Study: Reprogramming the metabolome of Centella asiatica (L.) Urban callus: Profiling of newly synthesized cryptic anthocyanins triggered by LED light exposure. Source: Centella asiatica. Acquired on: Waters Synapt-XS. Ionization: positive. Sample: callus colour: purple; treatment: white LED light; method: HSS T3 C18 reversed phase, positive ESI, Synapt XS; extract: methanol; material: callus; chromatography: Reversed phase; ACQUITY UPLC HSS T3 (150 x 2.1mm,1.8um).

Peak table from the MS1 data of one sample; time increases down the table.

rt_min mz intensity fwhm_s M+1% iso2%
9.95 479.138 3.6e2 2 - -
9.95 315.168 2.2e2 2 - -
9.95 543.185 5.0e2 3 34 -
9.95 235.188 2.2e2 2 - -
9.96 522.263 5.3e2 1 - -
9.96 527.218 6.2e2 3 40 -
9.97 562.157 3.3e2 3 - -
9.97 443.223 3.1e2 5 - -
9.97 567.111 3.1e2 1 - -
9.98 564.150 2.5e2 1 20 22
9.98 569.108 2.5e2 2 32 -
9.98 200.008 2.6e2 3 - -
9.98 339.107 3.1e2 3 - -
9.99 247.186 6.9e2 57 - -
9.99 187.143 2.6e2 2 - -
9.99 280.113 2.3e2 2 - -
9.99 613.209 6.5e2 2 - -
9.99 313.131 2.7e2 3 - -
9.99 573.206 5.8e2 2 30 -
9.99 325.137 3.4e2 3 - -
9.99 200.003 3.2e2 11 - -
9.99 343.143 3.1e2 3 - -
9.99 489.303 2.5e2 4 48 -
10.00 613.196 7.5e2 2 33 8
10.00 321.100 5.6e2 2 - -
10.00 555.190 5.3e2 2 32 -
10.00 325.131 5.1e2 2 - -
10.00 591.212 4.5e2 3 26 -
10.00 354.307 3.4e2 2 - -
10.00 573.290 4.3e2 2 46 -
10.01 551.311 6.7e2 4 35 -
10.01 224.146 4.4e2 11 - -
10.01 579.354 2.2e2 5 - -
10.01 552.313 2.2e2 4 - -
10.02 405.112 5.4e2 3 - -
10.02 602.189 2.4e2 2 53 -
10.03 280.119 3.6e2 10 - -
10.03 391.227 2.8e2 4 - -
10.03 447.192 2.5e2 2 - -
10.03 479.191 2.2e2 4 - -
10.03 429.209 2.2e2 3 - -
10.03 207.141 3.8e2 8 - -
10.04 592.423 2.3e2 1 - -
10.06 547.222 6.7e2 3 - -
10.06 354.312 3.3e2 6 - -
10.06 473.310 2.3e2 3 - -
10.06 569.214 2.8e2 1 48 -
10.07 501.178 4.6e2 2 38 -
10.07 569.207 2.9e2 3 47 -
10.07 548.229 2.3e2 2 - -
10.08 445.234 2.6e2 2 35 -
10.09 573.287 2.2e2 3 - -
10.09 359.266 2.2e2 3 - -
10.09 171.163 4.2e2 6 - -
10.10 553.329 7.4e2 3 - -
10.10 575.315 4.4e2 3 - -
10.10 229.159 2.2e2 9 - -
10.11 194.132 2.4e2 9 - -
10.11 554.332 2.7e2 2 - -
10.11 354.311 2.7e2 2 - -
10.11 415.192 2.6e2 2 - -
10.11 311.246 2.2e2 3 - -
10.11 843.390 3.4e2 1 - -
10.12 325.129 2.7e2 1 - -
10.12 643.231 2.3e2 1 - -
10.12 844.817 2.6e2 2 - -
10.13 213.057 6.2e2 2 - -
10.13 413.179 4.8e2 3 - -
10.13 539.180 3.5e2 2 - -
10.13 843.381 5.1e2 1 - -
10.13 291.141 3.7e2 2 - -
10.13 246.578 3.6e2 3 - -
10.13 227.126 2.5e2 3 - -
10.13 661.228 2.3e2 1 - -
10.14 388.217 6.5e2 2 - -
10.14 339.097 5.8e2 2 - -
10.14 255.123 5.5e2 3 - -
10.14 678.279 4.5e2 2 38 -
10.14 844.332 4.3e2 2 93 -
10.14 745.230 4.2e2 2 59 -
10.14 727.216 4.0e2 3 - -
10.14 273.083 3.8e2 2 - -
10.14 844.316 3.6e2 1 49 -
10.14 481.160 2.7e2 1 - -
10.14 709.192 2.6e2 2 45 -
10.14 530.275 2.3e2 3 - -
10.14 683.235 2.3e2 2 - -
10.14 879.280 2.2e2 3 - -
10.14 452.139 4.2e2 3 - -
10.14 727.223 3.2e2 3 - -
10.14 727.196 3.1e2 2 - -
10.14 502.240 2.6e2 3 - -
10.14 432.159 3.2e2 3 - -
10.14 502.232 2.8e2 3 51 -
10.14 207.118 2.6e2 3 - -
10.14 661.249 2.3e2 2 49 -
10.14 638.243 2.2e2 3 - -
10.15 280.118 2.3e2 3 - -
10.15 267.095 3.4e2 4 - -
10.15 246.581 3.3e2 3 - -
